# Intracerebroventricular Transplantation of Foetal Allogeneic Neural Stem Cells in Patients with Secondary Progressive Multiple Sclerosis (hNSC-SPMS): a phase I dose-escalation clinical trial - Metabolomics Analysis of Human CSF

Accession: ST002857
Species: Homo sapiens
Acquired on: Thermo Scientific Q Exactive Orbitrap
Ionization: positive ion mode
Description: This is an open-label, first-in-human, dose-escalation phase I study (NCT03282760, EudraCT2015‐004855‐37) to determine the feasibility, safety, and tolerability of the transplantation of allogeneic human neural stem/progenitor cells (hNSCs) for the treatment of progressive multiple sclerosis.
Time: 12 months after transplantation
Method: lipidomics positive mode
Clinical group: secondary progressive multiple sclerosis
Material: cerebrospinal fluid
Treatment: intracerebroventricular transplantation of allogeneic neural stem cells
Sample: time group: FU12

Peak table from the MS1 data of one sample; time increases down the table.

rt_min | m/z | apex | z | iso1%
3.20 | 203.034 | 2.6e4 | - | -
3.20 | 305.075 | 2.3e4 | - | -
3.20 | 157.975 | 2.2e4 | - | -
3.20 | 208.133 | 2.0e4 | - | -
3.20 | 163.064 | 1.9e4 | - | -
3.22 | 199.999 | 3.0e5 | - | -
3.22 | 199.001 | 2.1e5 | - | -
3.22 | 219.030 | 1.8e5 | - | -
3.22 | 203.088 | 1.7e5 | - | -
3.22 | 550.629 | 1.3e5 | 1 | 40
3.22 | 512.504 | 9.0e4 | - | -
3.22 | 218.032 | 8.4e4 | - | -
3.22 | 158.049 | 5.2e4 | - | -
3.22 | 199.076 | 4.3e4 | - | -
3.22 | 220.028 | 3.1e4 | - | -
3.22 | 265.175 | 2.7e4 | - | -
3.22 | 361.077 | 2.4e4 | - | -
3.22 | 172.976 | 2.0e4 | - | -
3.25 | 221.160 | 3.4e4 | - | -
3.25 | 217.111 | 3.2e4 | - | -
3.25 | 222.124 | 2.6e4 | - | -
3.25 | 198.080 | 1.9e4 | - | -
3.25 | 224.098 | 1.9e4 | - | -
3.27 | 175.064 | 6.0e4 | - | -
3.27 | 266.145 | 3.7e4 | - | -
3.27 | 277.169 | 3.4e4 | - | -
3.27 | 160.046 | 3.2e4 | - | -
3.27 | 377.080 | 2.5e4 | - | -
3.27 | 279.123 | 2.5e4 | - | -
3.27 | 319.018 | 2.0e4 | - | -
3.27 | 174.113 | 2.0e4 | - | -
3.27 | 648.463 | 1.9e4 | - | -
3.27 | 140.996 | 1.8e4 | - | -
3.27 | 170.165 | 1.7e4 | - | -
3.29 | 247.114 | 7.6e4 | - | -
3.29 | 345.100 | 6.5e4 | 1 | 37
3.29 | 551.503 | 4.3e4 | - | -
3.29 | 201.108 | 2.7e4 | - | -
3.29 | 239.126 | 2.5e4 | - | -
3.29 | 364.077 | 2.3e4 | - | -
